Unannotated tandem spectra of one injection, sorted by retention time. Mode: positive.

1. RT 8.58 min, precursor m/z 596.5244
mass/charge & Rel. Int. \\
579.4821 & 100.0 \\
580.4833 & 44.2 \\
133.0856 & 31.8 \\
177.1115 & 28.8 \\
327.2006 & 25.0 \\
578.5874 & 13.5 \\
341.3438 & 11.0 \\
178.1149 & 10.8 \\
297.3160 & 9.5 \\
221.1360 & 8.6 \\
581.4824 & 8.3 \\
591.2780 & 7.7 \\
593.5280 & 7.7 \\
579.5876 & 7.0 \\

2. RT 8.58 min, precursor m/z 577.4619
mass/charge & Rel. Int. \\
568.9323 & 100.0 \\
569.4340 & 62.5 \\
175.1310 & 26.6 \\
571.4078 & 24.9 \\
569.9416 & 24.3 \\
173.1545 & 23.3 \\
298.7380 & 20.9 \\
231.1913 & 19.6 \\
117.0898 & 16.3 \\
115.1100 & 15.3 \\
115.0750 & 15.0 \\
272.2037 & 14.0 \\
299.2396 & 14.0 \\
369.2564 & 13.0 \\

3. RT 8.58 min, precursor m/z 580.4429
mass/charge & Rel. Int. \\
577.9468 & 100.0 \\
577.4433 & 83.9 \\
578.4483 & 78.4 \\
173.1535 & 45.9 \\
568.9348 & 45.3 \\
569.9338 & 37.6 \\
571.4112 & 37.6 \\
115.1114 & 35.0 \\
569.4293 & 34.6 \\
231.1926 & 31.4 \\
571.9116 & 26.6 \\
570.4444 & 23.7 \\
243.1745 & 22.6 \\
269.7205 & 21.2 \\

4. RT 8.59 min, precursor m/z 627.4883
mass/charge & Rel. Int. \\
618.9558 & 100.0 \\
624.8002 & 100.0 \\
233.1716 & 87.5 \\
117.0906 & 80.0 \\
173.1537 & 68.7 \\
298.7445 & 67.5 \\
175.1309 & 62.5 \\
625.4534 & 60.0 \\
624.9467 & 58.7 \\
618.1266 & 55.0 \\
231.1927 & 53.7 \\
625.7895 & 50.0 \\
625.1374 & 47.5 \\
625.5287 & 47.5 \\

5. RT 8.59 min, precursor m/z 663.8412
mass/charge & Rel. Int. \\
662.1725 & 100.0 \\
661.8378 & 93.7 \\
656.4973 & 43.7 \\
658.4796 & 30.5 \\
656.1603 & 30.0 \\
658.1478 & 26.8 \\
657.8262 & 23.7 \\
173.1511 & 22.1 \\
385.7952 & 21.1 \\
656.8256 & 21.1 \\
233.1727 & 20.0 \\
648.6364 & 18.9 \\
231.1963 & 17.4 \\
291.2167 & 17.4 \\

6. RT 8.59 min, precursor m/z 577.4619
mass/charge & Rel. Int. \\
568.9344 & 100.0 \\
569.4349 & 73.7 \\
173.1535 & 30.8 \\
571.4084 & 24.7 \\
231.1930 & 24.0 \\
569.9370 & 23.2 \\
115.1111 & 21.9 \\
571.9127 & 19.2 \\
117.0905 & 17.6 \\
327.7616 & 17.6 \\
269.7176 & 15.9 \\
272.1935 & 14.6 \\
233.1740 & 11.7 \\
298.7408 & 10.2 \\

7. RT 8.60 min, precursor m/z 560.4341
mass/charge & Rel. Int. \\
557.4366 & 100.0 \\
558.4442 & 64.5 \\
173.1544 & 22.7 \\
175.1306 & 14.9 \\
233.1720 & 13.4 \\
550.3857 & 11.1 \\
117.0892 & 10.8 \\
349.2564 & 9.6 \\
543.4691 & 9.3 \\
189.1543 & 9.0 \\
350.2596 & 7.9 \\
527.3864 & 7.9 \\
175.1740 & 7.3 \\
185.1237 & 7.3 \\

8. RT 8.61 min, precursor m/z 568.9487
mass/charge & Rel. Int. \\
173.1531 & 100.0 \\
269.7188 & 65.9 \\
231.1932 & 44.3 \\
115.1112 & 41.3 \\
117.0905 & 31.3 \\
233.1739 & 27.4 \\
298.7389 & 26.4 \\
214.1547 & 23.8 \\
289.2379 & 21.0 \\
241.2016 & 20.2 \\
347.2805 & 15.9 \\
175.1322 & 13.9 \\
272.1968 & 13.6 \\
299.2404 & 13.2 \\

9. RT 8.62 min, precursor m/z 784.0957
mass/charge & Rel. Int. \\
781.0948 & 100.0 \\
781.5969 & 70.7 \\
780.5935 & 63.9 \\
782.0967 & 29.9 \\
173.1532 & 21.2 \\
115.1114 & 14.2 \\
117.0907 & 8.5 \\
233.1722 & 6.9 \\
231.1945 & 5.7 \\
175.1327 & 4.6 \\
289.2353 & 4.6 \\
772.0819 & 4.5 \\
174.1565 & 3.5 \\
371.2379 & 3.4 \\

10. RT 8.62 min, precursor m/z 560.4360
mass/charge & Rel. Int. \\
173.1529 & 100.0 \\
557.4373 & 51.9 \\
117.0905 & 49.4 \\
231.1966 & 42.4 \\
558.4443 & 33.7 \\
233.1754 & 33.3 \\
175.1341 & 31.7 \\
349.2585 & 27.1 \\
291.2151 & 24.7 \\
115.1094 & 23.0 \\
173.1145 & 21.8 \\
408.2957 & 15.2 \\
115.0771 & 13.2 \\
166.1288 & 12.3 \\

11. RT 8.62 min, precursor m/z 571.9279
mass/charge & Rel. Int. \\
569.4335 & 100.0 \\
173.1526 & 81.6 \\
568.9324 & 71.0 \\
569.9365 & 63.5 \\
231.1957 & 49.5 \\
115.1112 & 48.9 \\
269.7173 & 43.7 \\
117.0902 & 31.9 \\
243.1755 & 30.5 \\
298.7377 & 29.5 \\
214.1564 & 27.7 \\
272.1937 & 24.4 \\
289.2358 & 22.2 \\
233.1755 & 20.6 \\

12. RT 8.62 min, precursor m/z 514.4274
mass/charge & Rel. Int. \\
177.0903 & 100.0 \\
144.1147 & 84.2 \\
117.0877 & 76.3 \\
289.2252 & 71.1 \\
260.1466 & 68.4 \\
268.2673 & 63.2 \\
195.1205 & 60.5 \\
145.1212 & 57.9 \\
251.1918 & 57.9 \\
137.0993 & 55.3 \\
209.1238 & 52.6 \\
299.7398 & 52.6 \\
471.3352 & 50.0 \\
511.2296 & 50.0 \\

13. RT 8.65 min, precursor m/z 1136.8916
mass/charge & Rel. Int. \\
115.1106 & 100.0 \\
173.1520 & 82.0 \\
231.1947 & 45.5 \\
1120.8330 & 39.9 \\
174.1564 & 36.5 \\
289.2342 & 35.4 \\
463.3651 & 34.8 \\
117.0904 & 34.3 \\
1119.8280 & 28.1 \\
232.1991 & 25.9 \\
347.2799 & 21.3 \\
405.3261 & 20.2 \\

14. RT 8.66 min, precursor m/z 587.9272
mass/charge & Rel. Int. \\
582.9498 & 100.0 \\
584.3996 & 79.2 \\
579.4009 & 72.3 \\
115.1107 & 49.2 \\
231.1943 & 49.2 \\
586.0971 & 49.2 \\
580.4101 & 47.7 \\
283.2602 & 46.9 \\
579.8948 & 43.8 \\
580.7690 & 43.1 \\
583.4543 & 40.8 \\
269.7162 & 39.2 \\
117.0898 & 38.5 \\
581.4140 & 36.9 \\

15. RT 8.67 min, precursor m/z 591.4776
mass/charge & Rel. Int. \\
588.9090 & 100.0 \\
582.9503 & 83.9 \\
583.4531 & 57.3 \\
588.4135 & 54.5 \\
587.9066 & 53.5 \\
579.9023 & 41.1 \\
173.1514 & 40.5 \\
589.3995 & 32.9 \\
231.1934 & 30.1 \\
115.1104 & 29.1 \\
580.8937 & 26.9 \\
583.9447 & 26.6 \\
117.0889 & 19.3 \\
589.9037 & 18.4 \\

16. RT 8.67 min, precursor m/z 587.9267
mass/charge & Rel. Int. \\
579.3950 & 100.0 \\
586.1016 & 90.4 \\
584.4083 & 70.5 \\
580.4076 & 69.2 \\
583.4486 & 66.3 \\
173.1529 & 55.4 \\
582.9545 & 54.2 \\
283.2641 & 50.6 \\
581.0953 & 45.2 \\
580.9015 & 43.4 \\
115.1151 & 41.0 \\
579.8976 & 39.8 \\
233.1736 & 38.6 \\
231.1923 & 37.3 \\

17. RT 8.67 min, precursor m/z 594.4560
mass/charge & Rel. Int. \\
591.4625 & 100.0 \\
591.9658 & 95.9 \\
592.4658 & 67.7 \\
173.1532 & 22.7 \\
591.3911 & 21.4 \\
582.9506 & 20.5 \\
583.4504 & 19.7 \\
590.8856 & 19.0 \\
583.9550 & 16.2 \\
592.5394 & 7.9 \\
569.9360 & 7.5 \\
591.8891 & 7.5 \\
569.4292 & 6.9 \\
568.9295 & 6.8 \\

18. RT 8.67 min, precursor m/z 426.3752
mass/charge & Rel. Int. \\
382.3250 & 100.0 \\
287.2373 & 88.9 \\
107.9670 & 77.8 \\
325.3254 & 77.8 \\
407.3484 & 74.1 \\
208.9170 & 70.4 \\

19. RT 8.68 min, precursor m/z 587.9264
mass/charge & Rel. Int. \\
579.3995 & 100.0 \\
582.9472 & 95.5 \\
579.8981 & 90.3 \\
173.1532 & 82.4 \\
115.1117 & 58.9 \\
583.4473 & 45.9 \\
580.4113 & 34.3 \\
231.1982 & 33.2 \\
584.4521 & 32.8 \\
580.7597 & 32.1 \\
586.0999 & 30.6 \\
117.0888 & 29.5 \\
280.1820 & 27.6 \\
584.9131 & 27.6 \\

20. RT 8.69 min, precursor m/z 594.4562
mass/charge & Rel. Int. \\
591.4604 & 100.0 \\
591.9640 & 85.5 \\
592.4636 & 57.3 \\
591.3891 & 18.9 \\
583.4503 & 15.9 \\
173.1517 & 13.8 \\
582.9484 & 12.8 \\
583.9517 & 7.7 \\
591.8945 & 7.6 \\
578.5864 & 7.2 \\
592.5236 & 7.0 \\
568.9346 & 5.9 \\
312.3272 & 5.4 \\
117.0907 & 5.3 \\

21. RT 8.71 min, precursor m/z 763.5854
mass/charge & Rel. Int. \\
173.1523 & 100.0 \\
184.0725 & 69.7 \\
761.6601 & 64.3 \\
231.1936 & 58.5 \\
291.2182 & 43.2 \\
233.1748 & 41.1 \\
117.0907 & 33.2 \\
289.2352 & 32.8 \\
115.1116 & 31.5 \\
174.1552 & 29.9 \\
175.1289 & 24.9 \\
465.3410 & 24.9 \\
232.1971 & 22.8 \\
581.4202 & 17.0 \\

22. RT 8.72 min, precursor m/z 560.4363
mass/charge & Rel. Int. \\
173.1535 & 100.0 \\
117.0902 & 50.4 \\
115.1115 & 43.8 \\
175.1331 & 43.1 \\
233.1739 & 41.0 \\
231.1943 & 33.9 \\
291.2151 & 28.3 \\
349.2584 & 21.7 \\
407.2990 & 16.9 \\
289.2366 & 10.9 \\
465.3428 & 9.8 \\
174.1556 & 9.0 \\
203.1651 & 8.0 \\
115.0746 & 7.8 \\

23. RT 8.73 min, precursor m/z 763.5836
mass/charge & Rel. Int. \\
173.1536 & 100.0 \\
231.1954 & 58.3 \\
184.0735 & 54.9 \\
117.0893 & 44.8 \\
115.1119 & 42.0 \\
233.1742 & 37.3 \\
175.1331 & 32.5 \\
349.2618 & 24.7 \\
347.2823 & 23.7 \\
407.3004 & 22.7 \\
761.6464 & 19.7 \\
232.1988 & 18.0 \\
289.2360 & 18.0 \\
204.1568 & 17.6 \\

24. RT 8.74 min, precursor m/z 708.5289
mass/charge & Rel. Int. \\
663.4528 & 100.0 \\
439.2014 & 52.8 \\
495.2623 & 50.8 \\
327.0792 & 36.3 \\
383.1380 & 33.9 \\
440.2087 & 27.8 \\
664.4496 & 25.4 \\
665.4539 & 22.6 \\
365.1328 & 21.8 \\
307.1058 & 19.4 \\
496.2698 & 19.0 \\
233.1778 & 14.9 \\
116.1139 & 12.9 \\
328.0774 & 12.1 \\

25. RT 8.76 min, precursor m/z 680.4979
mass/charge & Rel. Int. \\
663.4526 & 100.0 \\
664.4554 & 72.2 \\
439.2023 & 52.1 \\
383.1392 & 35.6 \\
327.0799 & 32.6 \\
495.2583 & 23.8 \\
173.1526 & 23.5 \\
384.1440 & 22.7 \\
231.1932 & 17.9 \\
233.1742 & 17.7 \\
665.4603 & 15.5 \\
337.0994 & 13.4 \\
175.1332 & 12.6 \\
440.2064 & 12.6 \\

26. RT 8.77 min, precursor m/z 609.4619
mass/charge & Rel. Int. \\
606.4686 & 100.0 \\
606.9688 & 88.3 \\
607.4734 & 51.6 \\
173.1526 & 29.0 \\
598.9609 & 27.2 \\
597.9560 & 25.9 \\
115.1122 & 22.0 \\
598.4550 & 20.8 \\
600.4362 & 17.5 \\
117.0918 & 12.8 \\
600.9362 & 12.3 \\
175.1340 & 9.3 \\
607.5243 & 8.4 \\
231.1931 & 8.2 \\

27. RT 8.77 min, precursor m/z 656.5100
mass/charge & Rel. Int. \\
233.1716 & 100.0 \\
173.1499 & 76.2 \\
309.2743 & 74.6 \\
115.1121 & 73.0 \\
648.4819 & 71.4 \\
157.1212 & 69.8 \\
117.0902 & 68.2 \\
291.2203 & 66.7 \\
339.2852 & 57.1 \\
231.1955 & 55.5 \\
653.5627 & 52.4 \\
348.7621 & 50.8 \\
405.3286 & 50.8 \\
654.4775 & 49.2 \\

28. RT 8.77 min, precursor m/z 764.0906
mass/charge & Rel. Int. \\
173.1531 & 100.0 \\
231.1946 & 66.6 \\
184.0722 & 52.9 \\
175.1327 & 47.1 \\
233.1731 & 32.0 \\
115.1113 & 31.3 \\
761.6469 & 28.4 \\
347.2760 & 27.3 \\
523.3798 & 27.0 \\
407.2978 & 26.3 \\
289.2380 & 25.2 \\
117.0922 & 21.9 \\
465.3353 & 19.1 \\
291.2173 & 16.9 \\

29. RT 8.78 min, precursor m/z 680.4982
mass/charge & Rel. Int. \\
663.4548 & 100.0 \\
439.1987 & 58.3 \\
664.4515 & 51.7 \\
327.0772 & 51.3 \\
175.1322 & 37.4 \\
269.7173 & 37.1 \\
665.4585 & 34.8 \\
383.1403 & 34.1 \\
214.1542 & 32.8 \\
233.1738 & 31.1 \\
495.2697 & 28.8 \\
173.1537 & 22.5 \\
117.0903 & 21.9 \\
440.2082 & 18.5 \\

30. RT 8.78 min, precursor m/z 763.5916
mass/charge & Rel. Int. \\
173.1533 & 100.0 \\
231.1957 & 78.2 \\
184.0741 & 56.7 \\
117.0912 & 51.3 \\
407.2944 & 32.2 \\
761.6550 & 32.2 \\
115.1130 & 31.4 \\
249.2024 & 27.6 \\
174.1578 & 25.3 \\
175.1347 & 24.5 \\
232.1957 & 22.2 \\
762.0364 & 21.8 \\
349.2617 & 20.7 \\
233.1756 & 19.9 \\

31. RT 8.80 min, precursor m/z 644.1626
mass/charge & Rel. Int. \\
642.4921 & 100.0 \\
637.1486 & 62.5 \\
636.8175 & 39.6 \\
117.0890 & 31.1 \\
173.1530 & 24.9 \\
638.4653 & 22.5 \\
638.8019 & 21.6 \\
637.8222 & 20.8 \\
639.1299 & 18.9 \\
637.4829 & 16.1 \\
175.1341 & 15.4 \\
269.7181 & 15.2 \\
115.1111 & 15.0 \\
379.2949 & 13.0 \\

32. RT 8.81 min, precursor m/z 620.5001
mass/charge & Rel. Int. \\
617.4657 & 100.0 \\
616.9323 & 86.8 \\
617.9286 & 74.5 \\
231.1914 & 44.4 \\
175.1333 & 32.1 \\
269.7283 & 31.1 \\
618.4306 & 31.1 \\
618.4958 & 31.1 \\
356.7732 & 30.2 \\
233.1705 & 29.3 \\
505.3271 & 28.3 \\
117.0893 & 26.4 \\
299.7296 & 26.4 \\
319.9901 & 26.4 \\

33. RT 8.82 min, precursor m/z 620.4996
mass/charge & Rel. Int. \\
617.4354 & 100.0 \\
616.9281 & 90.9 \\
612.4674 & 75.4 \\
617.9300 & 65.5 \\
618.4329 & 58.2 \\
611.9747 & 48.2 \\
233.1737 & 45.5 \\
173.1522 & 39.1 \\
115.0729 & 36.4 \\
617.7952 & 34.6 \\
251.1666 & 33.6 \\
618.1306 & 33.6 \\
598.9557 & 30.9 \\
117.0888 & 29.1 \\

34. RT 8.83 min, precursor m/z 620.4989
mass/charge & Rel. Int. \\
617.4321 & 100.0 \\
173.1528 & 82.5 \\
616.9308 & 74.9 \\
617.9316 & 56.0 \\
618.4343 & 46.1 \\
117.0897 & 39.8 \\
612.4757 & 35.4 \\
233.1760 & 33.0 \\
611.9708 & 30.6 \\
175.1340 & 26.1 \\
115.1109 & 20.6 \\
608.9172 & 19.2 \\
597.9580 & 18.9 \\
231.1961 & 17.2 \\

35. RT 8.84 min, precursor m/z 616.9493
mass/charge & Rel. Int. \\
173.1506 & 100.0 \\
309.2746 & 88.0 \\
611.9709 & 86.9 \\
608.4177 & 84.8 \\
613.4313 & 83.7 \\
117.0903 & 72.8 \\
608.9165 & 65.2 \\
231.1962 & 57.6 \\
115.1077 & 53.3 \\
609.4242 & 53.3 \\
614.4252 & 52.2 \\
612.9224 & 43.5 \\
365.1529 & 42.4 \\
405.3177 & 42.4 \\

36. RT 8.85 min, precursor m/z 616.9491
mass/charge & Rel. Int. \\
608.9212 & 100.0 \\
608.4156 & 82.3 \\
613.4279 & 81.0 \\
613.9210 & 57.5 \\
612.4728 & 56.2 \\
611.9732 & 54.2 \\
173.1534 & 49.0 \\
117.0891 & 46.4 \\
309.2117 & 42.5 \\
115.1112 & 41.2 \\
609.4268 & 36.6 \\
310.2849 & 34.7 \\
612.9235 & 34.7 \\
309.2789 & 33.3 \\

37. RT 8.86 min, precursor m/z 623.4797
mass/charge & Rel. Int. \\
620.9844 & 100.0 \\
620.4841 & 80.4 \\
621.4843 & 50.9 \\
619.9119 & 15.0 \\
620.4071 & 11.6 \\
612.4684 & 9.9 \\
231.1957 & 9.7 \\
173.1536 & 8.0 \\
611.9664 & 7.4 \\
612.9688 & 7.4 \\
598.4565 & 6.6 \\
597.9492 & 5.7 \\
617.8088 & 5.7 \\
117.0916 & 5.2 \\

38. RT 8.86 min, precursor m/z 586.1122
mass/charge & Rel. Int. \\
173.1532 & 100.0 \\
233.1750 & 69.5 \\
175.1321 & 53.1 \\
115.1122 & 42.3 \\
117.0907 & 32.4 \\
231.1961 & 30.2 \\
291.2150 & 27.0 \\
349.2575 & 23.1 \\
523.3813 & 16.6 \\
407.2990 & 15.5 \\
174.1528 & 15.1 \\
580.7563 & 14.9 \\
289.2334 & 13.6 \\
582.4103 & 12.3 \\

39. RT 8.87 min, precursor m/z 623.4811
mass/charge & Rel. Int. \\
620.4824 & 100.0 \\
620.9857 & 96.1 \\
621.4871 & 38.4 \\
173.1532 & 15.2 \\
611.9680 & 14.0 \\
619.9107 & 8.6 \\
117.0924 & 6.9 \\
621.4279 & 6.6 \\
233.1716 & 6.5 \\
620.4122 & 5.8 \\
612.4761 & 5.7 \\
231.1942 & 5.4 \\
598.4432 & 4.6 \\
115.1138 & 4.4 \\

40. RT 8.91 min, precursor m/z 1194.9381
mass/charge & Rel. Int. \\
115.1134 & 100.0 \\
116.1130 & 64.3 \\
611.9178 & 59.5 \\
117.0910 & 57.1 \\
611.3980 & 57.1 \\
563.3680 & 54.8 \\
365.2822 & 52.4 \\
612.4259 & 52.4 \\
679.4609 & 47.6 \\
1190.8591 & 47.6 \\
173.1537 & 45.2 \\
174.1545 & 45.2 \\
242.8398 & 45.2 \\
579.3544 & 45.2 \\

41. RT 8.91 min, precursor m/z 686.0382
mass/charge & Rel. Int. \\
683.1695 & 100.0 \\
682.8373 & 72.8 \\
683.5023 & 70.7 \\
684.4900 & 50.2 \\
683.8392 & 41.9 \\
173.1530 & 37.2 \\
612.4227 & 33.0 \\
677.4907 & 28.8 \\
682.9773 & 28.8 \\
115.0758 & 28.3 \\
115.1097 & 28.3 \\
682.5269 & 27.8 \\
611.4224 & 23.0 \\
348.7581 & 22.0 \\

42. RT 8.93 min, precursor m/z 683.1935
mass/charge & Rel. Int. \\
681.5182 & 100.0 \\
681.1919 & 26.8 \\
173.1522 & 24.6 \\
611.4291 & 24.6 \\
663.4510 & 22.2 \\
677.4928 & 20.4 \\
115.1123 & 20.2 \\
117.0898 & 19.5 \\
675.5043 & 19.5 \\
681.0186 & 18.8 \\
495.2641 & 18.6 \\
675.8478 & 17.5 \\
551.3280 & 14.9 \\
676.5037 & 13.3 \\

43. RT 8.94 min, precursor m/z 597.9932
mass/charge & Rel. Int. \\
173.1530 & 100.0 \\
231.1952 & 52.6 \\
298.7405 & 49.2 \\
115.1118 & 47.6 \\
269.7187 & 39.7 \\
233.1745 & 38.8 \\
117.0906 & 32.9 \\
327.7594 & 22.2 \\
301.2167 & 20.0 \\
214.1554 & 18.7 \\
243.1744 & 17.7 \\
270.2197 & 17.6 \\
174.1555 & 17.2 \\
289.2369 & 16.9 \\

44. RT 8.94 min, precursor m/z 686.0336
mass/charge & Rel. Int. \\
683.1723 & 100.0 \\
682.8326 & 82.6 \\
683.8312 & 69.7 \\
683.5046 & 43.3 \\
677.4913 & 29.6 \\
684.1758 & 28.5 \\
684.4909 & 27.0 \\
677.8283 & 23.3 \\
677.1778 & 21.1 \\
173.1511 & 20.7 \\
679.4776 & 19.6 \\
369.2560 & 18.5 \\
611.9278 & 18.2 \\
159.1366 & 14.8 \\

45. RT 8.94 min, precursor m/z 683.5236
mass/charge & Rel. Int. \\
681.5234 & 100.0 \\
681.1832 & 53.2 \\
681.8530 & 41.1 \\
663.4562 & 15.8 \\
117.0911 & 15.4 \\
675.8404 & 14.3 \\
676.1796 & 14.3 \\
551.3285 & 13.2 \\
298.7386 & 13.0 \\
665.4623 & 13.0 \\
496.2674 & 12.6 \\
675.5071 & 11.2 \\
677.5034 & 10.8 \\
495.2678 & 10.6 \\

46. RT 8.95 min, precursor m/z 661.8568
mass/charge & Rel. Int. \\
656.8311 & 100.0 \\
117.0894 & 96.2 \\
656.4987 & 85.5 \\
495.2627 & 69.2 \\
656.1630 & 64.7 \\
658.1477 & 64.7 \\
658.4778 & 62.9 \\
233.1739 & 61.6 \\
657.8247 & 49.0 \\
173.1537 & 45.9 \\
115.1099 & 39.6 \\
657.1525 & 37.7 \\
657.4984 & 37.1 \\
269.2457 & 35.2 \\

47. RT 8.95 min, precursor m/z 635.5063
mass/charge & Rel. Int. \\
173.1525 & 100.0 \\
626.9749 & 69.1 \\
627.4761 & 65.1 \\
233.1749 & 53.2 \\
327.7625 & 42.8 \\
633.5474 & 42.8 \\
269.7227 & 39.7 \\
339.2876 & 36.5 \\
243.1807 & 35.7 \\
310.3120 & 34.1 \\
117.0890 & 33.3 \\
510.8985 & 32.5 \\
115.1124 & 31.0 \\
321.2502 & 31.0 \\

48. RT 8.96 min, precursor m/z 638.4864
mass/charge & Rel. Int. \\
635.4886 & 100.0 \\
635.9888 & 93.5 \\
636.4896 & 50.3 \\
626.9761 & 27.2 \\
636.8182 & 26.4 \\
233.1737 & 24.3 \\
173.1529 & 22.9 \\
627.4753 & 22.1 \\
269.7182 & 21.3 \\
115.1111 & 17.9 \\
117.0913 & 17.9 \\
627.9799 & 15.7 \\
231.1942 & 15.3 \\
339.2876 & 15.3 \\

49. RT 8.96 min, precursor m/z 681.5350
mass/charge & Rel. Int. \\
663.4534 & 100.0 \\
675.5070 & 70.3 \\
117.0902 & 66.0 \\
676.1725 & 62.4 \\
664.4577 & 50.9 \\
675.8429 & 49.1 \\
173.1518 & 47.9 \\
551.3246 & 47.9 \\
269.7190 & 44.9 \\
115.1114 & 43.6 \\
231.1907 & 37.6 \\
495.2648 & 37.6 \\
678.5303 & 37.0 \\
159.1391 & 35.2 \\

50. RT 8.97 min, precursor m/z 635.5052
mass/charge & Rel. Int. \\
626.9758 & 100.0 \\
627.4758 & 94.2 \\
173.1538 & 74.9 \\
175.1316 & 43.5 \\
115.1115 & 39.5 \\
272.1964 & 37.5 \\
629.4507 & 34.9 \\
233.1744 & 32.6 \\
231.1933 & 31.4 \\
339.2885 & 25.1 \\
269.7193 & 22.5 \\
627.9758 & 22.5 \\
633.5433 & 21.9 \\
117.0904 & 21.0 \\

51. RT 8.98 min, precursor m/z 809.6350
mass/charge & Rel. Int. \\
117.0897 & 100.0 \\
173.1535 & 94.2 \\
99.0825 & 53.5 \\
233.1737 & 52.4 \\
807.4619 & 47.7 \\
175.1297 & 44.2 \\
643.5255 & 44.2 \\
115.0750 & 38.4 \\
737.4900 & 38.4 \\
231.1986 & 37.2 \\
291.2166 & 36.1 \\
644.5262 & 36.1 \\
807.6722 & 36.1 \\
626.5931 & 34.9 \\

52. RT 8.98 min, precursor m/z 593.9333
mass/charge & Rel. Int. \\
591.4429 & 100.0 \\
591.9456 & 99.6 \\
591.5245 & 35.9 \\
298.7405 & 24.7 \\
310.3102 & 21.6 \\
173.1570 & 17.8 \\
141.1111 & 13.9 \\
117.0922 & 12.7 \\
135.1162 & 12.4 \\
289.2318 & 12.4 \\
233.1746 & 11.6 \\
592.1583 & 11.6 \\
463.3582 & 10.8 \\
398.9812 & 10.4 \\

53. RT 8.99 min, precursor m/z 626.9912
mass/charge & Rel. Int. \\
173.1529 & 100.0 \\
624.7936 & 63.3 \\
625.1284 & 47.5 \\
231.1954 & 43.4 \\
117.0906 & 39.5 \\
233.1739 & 37.3 \\
241.2007 & 33.9 \\
298.7384 & 30.7 \\
328.2670 & 27.2 \\
623.4732 & 25.3 \\
619.1270 & 24.0 \\
625.4587 & 20.3 \\
214.1534 & 19.3 \\
243.1739 & 18.7 \\

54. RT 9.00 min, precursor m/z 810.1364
mass/charge & Rel. Int. \\
173.1524 & 100.0 \\
117.0900 & 50.8 \\
115.1101 & 48.3 \\
233.1767 & 43.3 \\
175.1308 & 41.7 \\
643.5175 & 35.8 \\
99.0805 & 35.0 \\
807.4471 & 33.3 \\
807.6478 & 32.5 \\
349.2538 & 31.7 \\
231.1933 & 30.8 \\
807.5996 & 30.8 \\
612.6077 & 25.0 \\
796.5350 & 25.0 \\

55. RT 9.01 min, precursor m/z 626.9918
mass/charge & Rel. Int. \\
173.1532 & 100.0 \\
231.1954 & 36.5 \\
115.1117 & 35.5 \\
298.7395 & 34.4 \\
233.1731 & 33.8 \\
269.7187 & 33.8 \\
327.7621 & 28.1 \\
117.0912 & 27.4 \\
270.2228 & 19.6 \\
272.1954 & 18.3 \\
624.7926 & 18.0 \\
289.2344 & 17.2 \\
356.7795 & 16.7 \\
625.1348 & 16.3 \\

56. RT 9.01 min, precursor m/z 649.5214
mass/charge & Rel. Int. \\
646.4583 & 100.0 \\
647.7716 & 54.8 \\
646.1207 & 47.1 \\
647.4477 & 40.6 \\
645.9540 & 32.3 \\
646.9571 & 28.0 \\
173.1512 & 27.7 \\
646.8133 & 26.5 \\
272.1943 & 21.8 \\
233.1748 & 17.2 \\
645.7939 & 16.3 \\
117.0906 & 15.7 \\
646.7820 & 13.8 \\
269.7183 & 12.9 \\

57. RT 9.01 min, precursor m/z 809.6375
mass/charge & Rel. Int. \\
173.1530 & 100.0 \\
117.0901 & 88.1 \\
115.1136 & 50.8 \\
175.1333 & 45.2 \\
231.1949 & 45.2 \\
233.1725 & 43.7 \\
174.1555 & 42.9 \\
807.2221 & 38.9 \\
619.4507 & 31.0 \\
349.2618 & 29.4 \\
643.5221 & 29.4 \\
115.0717 & 27.0 \\
193.8285 & 26.2 \\
573.5021 & 26.2 \\

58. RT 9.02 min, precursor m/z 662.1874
mass/charge & Rel. Int. \\
656.5015 & 100.0 \\
657.1689 & 81.7 \\
656.8289 & 75.3 \\
656.1648 & 73.9 \\
173.1523 & 69.9 \\
233.1730 & 67.0 \\
117.0901 & 54.7 \\
658.1508 & 51.2 \\
658.4815 & 45.8 \\
115.1109 & 40.9 \\
657.8141 & 36.4 \\
243.1819 & 35.5 \\
463.3654 & 33.5 \\
659.4833 & 30.5 \\

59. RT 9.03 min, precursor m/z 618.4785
mass/charge & Rel. Int. \\
173.1524 & 100.0 \\
231.1963 & 61.2 \\
117.0904 & 60.1 \\
233.1737 & 55.7 \\
115.1113 & 42.4 \\
349.2571 & 26.0 \\
291.2138 & 25.5 \\
175.1323 & 24.9 \\
407.3010 & 24.9 \\
289.2342 & 21.6 \\
176.1342 & 19.1 \\
159.1401 & 15.8 \\
174.1553 & 15.2 \\
616.5839 & 14.7 \\

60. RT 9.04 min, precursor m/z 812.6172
mass/charge & Rel. Int. \\
810.1146 & 100.0 \\
809.6136 & 68.3 \\
810.6171 & 64.1 \\
173.1527 & 21.3 \\
115.1114 & 13.9 \\
175.1299 & 13.6 \\
231.1944 & 10.2 \\
117.0918 & 8.8 \\
233.1726 & 7.3 \\
184.0750 & 6.6 \\
803.5897 & 5.7 \\
347.2819 & 5.4 \\
289.2351 & 4.8 \\
810.9565 & 4.5 \\

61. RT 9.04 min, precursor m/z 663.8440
mass/charge & Rel. Int. \\
662.1727 & 100.0 \\
661.8376 & 80.2 \\
656.4946 & 55.6 \\
656.1612 & 31.2 \\
233.1748 & 30.3 \\
657.8123 & 27.2 \\
656.8276 & 26.7 \\
173.1523 & 18.7 \\
115.1111 & 17.3 \\
658.4831 & 16.6 \\
658.1500 & 16.2 \\
232.1985 & 16.0 \\
231.1928 & 15.2 \\
661.4519 & 13.1 \\

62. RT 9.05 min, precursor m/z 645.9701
mass/charge & Rel. Int. \\
644.1426 & 100.0 \\
642.4521 & 53.8 \\
643.1555 & 38.0 \\
641.9457 & 35.3 \\
642.8198 & 34.5 \\
642.4854 & 31.6 \\
115.1108 & 29.7 \\
643.8108 & 27.5 \\
173.1525 & 26.3 \\
639.1320 & 25.1 \\
638.4606 & 23.4 \\
269.7165 & 22.6 \\
289.2336 & 22.4 \\
637.1473 & 21.7 \\

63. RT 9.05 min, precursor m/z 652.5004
mass/charge & Rel. Int. \\
650.0053 & 100.0 \\
649.5037 & 98.3 \\
650.5060 & 52.6 \\
648.9292 & 12.5 \\
173.1521 & 11.7 \\
115.1117 & 11.0 \\
649.4365 & 10.2 \\
640.9879 & 9.8 \\
641.4937 & 8.3 \\
626.9724 & 6.7 \\
650.4449 & 5.8 \\
117.0913 & 5.0 \\
649.9333 & 4.8 \\
233.1723 & 4.2 \\

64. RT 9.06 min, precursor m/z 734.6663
mass/charge & Rel. Int. \\
255.2308 & 100.0 \\
283.2607 & 76.9 \\
269.2473 & 29.3 \\
640.9598 & 28.3 \\
327.7633 & 22.5 \\
233.1710 & 22.0 \\
311.2982 & 22.0 \\
217.1779 & 19.4 \\
313.2995 & 19.4 \\
175.1333 & 18.3 \\
256.2402 & 17.3 \\
731.5381 & 17.3 \\
184.0835 & 16.8 \\
299.2461 & 15.7 \\

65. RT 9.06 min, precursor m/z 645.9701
mass/charge & Rel. Int. \\
644.1418 & 100.0 \\
642.4504 & 73.2 \\
642.4896 & 58.0 \\
117.0909 & 55.9 \\
643.1625 & 50.3 \\
115.1107 & 44.0 \\
642.9507 & 42.0 \\
640.9793 & 37.5 \\
175.1345 & 34.8 \\
173.1516 & 34.5 \\
637.9420 & 34.5 \\
641.9481 & 33.0 \\
636.8076 & 32.4 \\
233.1736 & 31.8 \\

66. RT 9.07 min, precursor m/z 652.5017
mass/charge & Rel. Int. \\
649.5039 & 100.0 \\
650.0048 & 97.4 \\
650.5048 & 45.9 \\
648.9290 & 8.9 \\
173.1522 & 7.7 \\
649.4363 & 5.9 \\
115.1103 & 4.6 \\
640.9883 & 4.6 \\
231.1956 & 4.3 \\
641.4938 & 4.1 \\
233.1712 & 3.8 \\
117.0887 & 3.6 \\
250.2561 & 3.5 \\
649.9351 & 3.5 \\

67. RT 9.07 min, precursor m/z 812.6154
mass/charge & Rel. Int. \\
810.1171 & 100.0 \\
809.6144 & 91.1 \\
810.6162 & 64.4 \\
173.1525 & 22.0 \\
115.1118 & 11.4 \\
117.0900 & 10.0 \\
175.1330 & 8.4 \\
231.1931 & 7.3 \\
184.0717 & 6.5 \\
233.1735 & 5.5 \\
174.1560 & 4.9 \\
369.2613 & 4.5 \\
801.1022 & 4.3 \\
801.6022 & 4.0 \\

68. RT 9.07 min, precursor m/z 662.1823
mass/charge & Rel. Int. \\
656.4976 & 100.0 \\
173.1524 & 79.1 \\
657.8146 & 77.3 \\
656.1610 & 54.6 \\
117.0905 & 54.0 \\
658.1417 & 53.4 \\
659.9697 & 49.7 \\
656.8295 & 46.6 \\
233.1731 & 40.5 \\
115.1119 & 35.6 \\
175.1330 & 34.4 \\
356.7830 & 30.1 \\
281.2463 & 28.2 \\
626.9749 & 28.2 \\

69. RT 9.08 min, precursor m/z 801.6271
mass/charge & Rel. Int. \\
799.9152 & 100.0 \\
798.5950 & 55.3 \\
799.5779 & 51.9 \\
231.1937 & 49.0 \\
640.4396 & 47.6 \\
798.2634 & 34.6 \\
117.0905 & 34.1 \\
298.7433 & 29.3 \\
175.1311 & 27.9 \\
173.1533 & 26.4 \\
233.1734 & 26.4 \\
799.2791 & 25.5 \\
798.9302 & 22.1 \\
467.8086 & 21.1 \\

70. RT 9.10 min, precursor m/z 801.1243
mass/charge & Rel. Int. \\
799.5809 & 100.0 \\
798.5993 & 99.4 \\
173.1511 & 96.3 \\
117.0899 & 72.4 \\
798.2647 & 63.8 \\
797.9320 & 54.0 \\
231.1959 & 52.8 \\
115.1124 & 49.1 \\
175.1340 & 47.3 \\
115.0734 & 43.6 \\
798.9360 & 43.6 \\
438.2811 & 38.0 \\
327.7622 & 36.8 \\
233.1761 & 35.0 \\

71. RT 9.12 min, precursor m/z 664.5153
mass/charge & Rel. Int. \\
661.8392 & 100.0 \\
662.1728 & 96.9 \\
662.5096 & 85.6 \\
662.8434 & 51.1 \\
656.4951 & 45.2 \\
658.4877 & 39.8 \\
173.1525 & 34.7 \\
657.8148 & 31.8 \\
658.1459 & 25.2 \\
298.7382 & 24.4 \\
656.1629 & 23.6 \\
175.1334 & 22.2 \\
117.0911 & 21.8 \\
269.7214 & 19.1 \\

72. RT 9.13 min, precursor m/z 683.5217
mass/charge & Rel. Int. \\
681.5202 & 100.0 \\
681.1838 & 91.3 \\
681.8539 & 71.9 \\
675.5116 & 41.2 \\
173.1532 & 38.0 \\
675.8441 & 34.1 \\
640.4484 & 30.8 \\
117.0906 & 25.0 \\
115.1116 & 21.8 \\
676.1868 & 18.9 \\
640.9453 & 18.1 \\
677.1680 & 15.4 \\
677.4880 & 13.1 \\
679.4683 & 12.3 \\

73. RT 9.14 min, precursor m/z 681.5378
mass/charge & Rel. Int. \\
173.1523 & 100.0 \\
117.0910 & 87.5 \\
675.8433 & 80.2 \\
175.1315 & 60.3 \\
233.1756 & 57.4 \\
676.1777 & 54.3 \\
115.1106 & 41.4 \\
675.5078 & 41.4 \\
677.4923 & 36.2 \\
640.9476 & 35.8 \\
677.1625 & 35.4 \\
231.1958 & 33.2 \\
365.1352 & 28.5 \\
677.8297 & 28.0 \\

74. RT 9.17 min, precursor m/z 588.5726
mass/charge & Rel. Int. \\
283.2628 & 100.0 \\
255.2317 & 55.9 \\
269.2476 & 29.8 \\
241.2141 & 20.7 \\
571.5300 & 18.0 \\
214.1535 & 16.1 \\
297.2797 & 12.6 \\
256.2351 & 11.3 \\
284.2660 & 11.0 \\
570.5466 & 9.9 \\
175.1363 & 9.7 \\
242.2183 & 9.4 \\
272.1944 & 8.9 \\
285.2668 & 8.3 \\

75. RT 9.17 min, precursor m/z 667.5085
mass/charge & Rel. Int. \\
664.5076 & 100.0 \\
665.0115 & 56.0 \\
665.4993 & 40.3 \\
663.8274 & 32.4 \\
665.1418 & 32.4 \\
664.1571 & 22.8 \\
665.8054 & 16.3 \\
656.4940 & 14.4 \\
663.4882 & 13.2 \\
173.1512 & 12.5 \\
664.8251 & 12.1 \\
658.4847 & 11.5 \\
115.1105 & 10.7 \\
117.0899 & 10.4 \\

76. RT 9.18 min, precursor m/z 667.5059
mass/charge & Rel. Int. \\
664.5078 & 100.0 \\
665.0107 & 73.7 \\
665.5096 & 37.4 \\
665.1429 & 22.9 \\
665.8100 & 22.4 \\
663.8271 & 22.0 \\
664.1570 & 17.3 \\
173.1531 & 16.5 \\
115.1111 & 11.4 \\
655.9977 & 10.1 \\
658.4789 & 7.8 \\
231.1934 & 7.2 \\
117.0918 & 6.6 \\
664.8307 & 6.6 \\

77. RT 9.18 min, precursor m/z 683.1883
mass/charge & Rel. Int. \\
681.5203 & 100.0 \\
681.1866 & 85.3 \\
173.1531 & 33.6 \\
675.8437 & 30.3 \\
675.5085 & 19.0 \\
115.1124 & 18.9 \\
676.1808 & 18.7 \\
233.1716 & 18.4 \\
117.0901 & 18.1 \\
676.5159 & 15.8 \\
677.4990 & 15.3 \\
677.1596 & 14.1 \\
679.4799 & 12.3 \\
327.7597 & 11.6 \\

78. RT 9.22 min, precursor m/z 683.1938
mass/charge & Rel. Int. \\
681.5179 & 100.0 \\
681.1841 & 43.3 \\
173.1527 & 13.5 \\
675.5095 & 13.0 \\
675.8420 & 11.9 \\
681.0048 & 11.3 \\
676.1755 & 10.4 \\
677.1583 & 10.0 \\
233.1755 & 9.2 \\
115.1121 & 7.8 \\
117.0891 & 7.3 \\
677.4973 & 7.2 \\
679.5237 & 6.2 \\
298.7381 & 5.7 \\

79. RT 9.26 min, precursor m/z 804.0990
mass/charge & Rel. Int. \\
801.0998 & 100.0 \\
801.6028 & 89.9 \\
173.1527 & 82.5 \\
802.1035 & 47.2 \\
231.1949 & 35.2 \\
115.1114 & 29.2 \\
117.0903 & 27.5 \\
233.1738 & 26.1 \\
175.1317 & 25.5 \\
289.2357 & 18.8 \\
327.7623 & 13.3 \\
269.7205 & 10.8 \\
232.1976 & 10.7 \\
272.1950 & 10.7 \\

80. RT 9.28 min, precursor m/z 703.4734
mass/charge & Rel. Int. \\
173.1521 & 100.0 \\
700.5315 & 89.7 \\
700.8719 & 82.4 \\
669.4651 & 63.9 \\
701.1965 & 59.0 \\
669.9653 & 46.3 \\
115.1120 & 45.9 \\
175.1311 & 33.6 \\
670.4674 & 29.9 \\
695.1934 & 24.6 \\
231.1922 & 22.5 \\
369.2639 & 22.5 \\
701.5414 & 22.5 \\
365.1284 & 21.3 \\

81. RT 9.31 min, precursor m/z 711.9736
mass/charge & Rel. Int. \\
669.4666 & 100.0 \\
669.9674 & 68.1 \\
670.4710 & 21.9 \\
692.6573 & 20.6 \\
693.6465 & 15.1 \\
670.9642 & 14.7 \\
686.9351 & 13.9 \\
672.0143 & 11.8 \\
670.0881 & 11.3 \\
686.4342 & 11.3 \\
270.7057 & 10.9 \\
446.8101 & 10.9 \\
709.5934 & 10.9 \\
115.1242 & 10.5 \\

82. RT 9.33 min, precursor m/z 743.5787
mass/charge & Rel. Int. \\
669.4636 & 100.0 \\
740.8737 & 92.4 \\
741.2112 & 69.9 \\
741.8829 & 65.1 \\
741.5472 & 64.4 \\
670.4680 & 47.3 \\
669.9679 & 46.6 \\
740.4305 & 34.2 \\
307.2650 & 30.8 \\
664.5175 & 30.1 \\
739.8915 & 29.5 \\
739.5419 & 28.1 \\
173.1518 & 27.4 \\
740.5702 & 27.4 \\

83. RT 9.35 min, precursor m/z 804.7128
mass/charge & Rel. Int. \\
173.1527 & 100.0 \\
801.6011 & 87.9 \\
233.1734 & 51.5 \\
231.1954 & 47.7 \\
802.1001 & 47.5 \\
801.0987 & 43.1 \\
115.1110 & 41.5 \\
281.2462 & 34.4 \\
117.0905 & 31.5 \\
802.6010 & 30.7 \\
175.1329 & 25.5 \\
269.7188 & 23.2 \\
801.9027 & 19.6 \\
174.1583 & 17.4 \\

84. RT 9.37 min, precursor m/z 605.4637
mass/charge & Rel. Int. \\
603.7953 & 100.0 \\
173.1505 & 65.0 \\
598.1172 & 62.4 \\
117.0916 & 60.7 \\
599.7736 & 58.1 \\
231.1954 & 51.3 \\
598.4438 & 51.3 \\
600.1030 & 47.0 \\
269.7179 & 44.5 \\
298.7431 & 43.6 \\
602.5628 & 41.0 \\
357.2898 & 38.5 \\
380.9492 & 35.0 \\
600.7621 & 34.2 \\

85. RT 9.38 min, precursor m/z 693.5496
mass/charge & Rel. Int. \\
173.1534 & 100.0 \\
280.2627 & 99.5 \\
117.0903 & 96.0 \\
685.5155 & 53.9 \\
115.1115 & 50.7 \\
685.0187 & 47.1 \\
691.5901 & 42.5 \\
231.1920 & 42.1 \\
690.8656 & 39.4 \\
686.0219 & 37.6 \\
308.2940 & 36.6 \\
691.5322 & 33.0 \\
175.1318 & 32.6 \\
262.2520 & 32.6 \\

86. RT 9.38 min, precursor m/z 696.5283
mass/charge & Rel. Int. \\
693.5304 & 100.0 \\
694.0323 & 84.5 \\
694.5327 & 36.3 \\
173.1522 & 14.3 \\
117.0896 & 9.4 \\
685.0130 & 7.8 \\
685.5198 & 7.8 \\
233.1741 & 6.7 \\
272.1955 & 5.2 \\
693.6508 & 5.0 \\
243.1765 & 4.5 \\
694.8524 & 4.5 \\
280.2632 & 4.3 \\
686.0173 & 3.8 \\

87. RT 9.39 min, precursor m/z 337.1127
mass/charge & Rel. Int. \\
335.2227 & 100.0 \\
167.9247 & 56.8 \\
335.2595 & 56.8 \\

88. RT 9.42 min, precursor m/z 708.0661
mass/charge & Rel. Int. \\
704.4975 & 100.0 \\
704.9985 & 100.0 \\
706.4814 & 88.8 \\
706.1491 & 73.5 \\
692.6537 & 71.6 \\
705.4949 & 65.6 \\
365.1375 & 55.0 \\
269.2429 & 47.7 \\
115.1107 & 44.4 \\
703.9973 & 33.8 \\
366.1402 & 31.1 \\
693.6501 & 29.1 \\
704.6324 & 28.5 \\
308.2934 & 27.8 \\

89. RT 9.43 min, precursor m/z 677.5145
mass/charge & Rel. Int. \\
675.8469 & 100.0 \\
173.1517 & 97.5 \\
675.5112 & 93.6 \\
233.1724 & 53.1 \\
231.1943 & 44.9 \\
117.0902 & 39.0 \\
115.1123 & 35.7 \\
175.1323 & 29.5 \\
298.7387 & 29.2 \\
289.2380 & 25.9 \\
327.7625 & 23.6 \\
269.7159 & 20.2 \\
232.1961 & 17.7 \\
385.7955 & 16.9 \\

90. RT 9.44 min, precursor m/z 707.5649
mass/charge & Rel. Int. \\
704.4984 & 100.0 \\
703.9954 & 48.7 \\
705.4916 & 38.1 \\
704.9929 & 37.1 \\
365.1341 & 20.9 \\
173.1523 & 20.7 \\
705.8273 & 18.2 \\
115.1116 & 17.2 \\
706.0074 & 16.4 \\
231.1959 & 16.2 \\
704.1680 & 14.1 \\
699.0248 & 13.4 \\
704.8730 & 12.6 \\
705.1736 & 12.6 \\

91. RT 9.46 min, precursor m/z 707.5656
mass/charge & Rel. Int. \\
704.4991 & 100.0 \\
704.9986 & 91.8 \\
703.9952 & 74.5 \\
705.4944 & 39.4 \\
173.1530 & 34.0 \\
115.1112 & 28.7 \\
117.0890 & 21.0 \\
269.2469 & 19.1 \\
703.8317 & 18.8 \\
705.8275 & 16.1 \\
685.0214 & 15.8 \\
233.1759 & 15.4 \\
706.0115 & 14.6 \\
704.6342 & 13.1 \\

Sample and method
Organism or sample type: Homo sapiens
MS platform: maXis
Study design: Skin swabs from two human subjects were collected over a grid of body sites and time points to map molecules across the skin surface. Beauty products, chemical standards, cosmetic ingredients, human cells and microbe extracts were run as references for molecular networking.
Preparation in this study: Skin swab extracts analysed by LC-MS/MS on a Bruker maXis qTOF; reference samples (standards, microbial cultures) run in the same way.
Material: skin swab
Title: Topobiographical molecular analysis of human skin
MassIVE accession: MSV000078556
